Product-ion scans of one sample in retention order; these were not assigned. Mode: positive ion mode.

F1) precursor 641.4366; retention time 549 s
strong (>30%): 641.435
medium (5-30%): 303.141

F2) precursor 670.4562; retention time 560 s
strong (>30%): 670.456
weak (<5%): 575.509 667.403 668.415

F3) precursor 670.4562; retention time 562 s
strong (>30%): 670.455
medium (5-30%): 575.508 667.408 668.410
weak (<5%): 573.487

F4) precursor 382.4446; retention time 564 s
strong (>30%): 382.440
medium (5-30%): 121.100 147.117 175.147

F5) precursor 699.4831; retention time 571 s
strong (>30%): 699.479
medium (5-30%): 183.043 262.253 313.276 337.277 571.468 573.484 574.493 575.505 576.502 577.524 599.492 601.513
weak (<5%): 239.236 578.536

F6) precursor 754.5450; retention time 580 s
strong (>30%): 184.074 754.547
medium (5-30%): 579.542 615.500 625.448 751.499 752.527
weak (<5%): 273.182 625.514 626.453

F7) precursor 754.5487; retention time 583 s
strong (>30%): 184.074 754.546
medium (5-30%): 579.540 580.541
weak (<5%): 148.997 185.078 313.279 337.166 581.537 625.441 751.532

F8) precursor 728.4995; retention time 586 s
strong (>30%): 337.106 599.504 600.503 728.498
medium (5-30%): 148.995 183.044 245.228 337.271 338.107 339.285 601.512 602.523 603.531 604.546
weak (<5%): 123.118 147.119 149.129 155.011 184.075 263.235 264.242 280.266 298.275 338.275 552.500 570.522 577.524 578.529 605.549 725.519 726.462 726.515

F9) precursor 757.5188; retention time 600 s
strong (>30%): 184.073 757.519
medium (5-30%): 183.041 337.170 531.407 532.400 573.490 575.501 629.477 755.456
weak (<5%): 157.101 186.124 262.253 505.335 534.500

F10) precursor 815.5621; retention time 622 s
strong (>30%): 815.561
medium (5-30%): 184.075
weak (<5%): 335.260 337.103 447.299 505.334 564.371 621.422 631.555 687.618 688.626 737.498 813.513

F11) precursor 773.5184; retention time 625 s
strong (>30%): 773.520
medium (5-30%): 195.002 495.298 519.293
weak (<5%): 184.076 196.002 311.262 337.266 417.242 496.294 520.290 579.543 649.439 650.446 651.461 770.495 771.497

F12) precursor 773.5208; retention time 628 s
strong (>30%): 195.004 773.521
medium (5-30%): 99.080 175.129 184.075 417.246 475.282 495.295 496.298 519.294 520.301 533.327 591.374 649.441 650.461 765.490 766.498 770.481 771.492

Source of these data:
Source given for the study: food metagenome
MS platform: maXis
Study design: A test dataset of diverse food samples (plant, meat, dairy, fish, processed foods) analysed by untargeted LC-MS/MS for a food ontology and metabolomics workshop. Each run is a different food item; no experimental intervention is designed.
Preparation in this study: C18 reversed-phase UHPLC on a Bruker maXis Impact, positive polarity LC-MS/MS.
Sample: method: maXis Impact C18 RP-UHPLC positive mode; material: shishito pepper; setting: food
Project: GFOP CMI workshop test data
Keywords: CMI workshop
Repository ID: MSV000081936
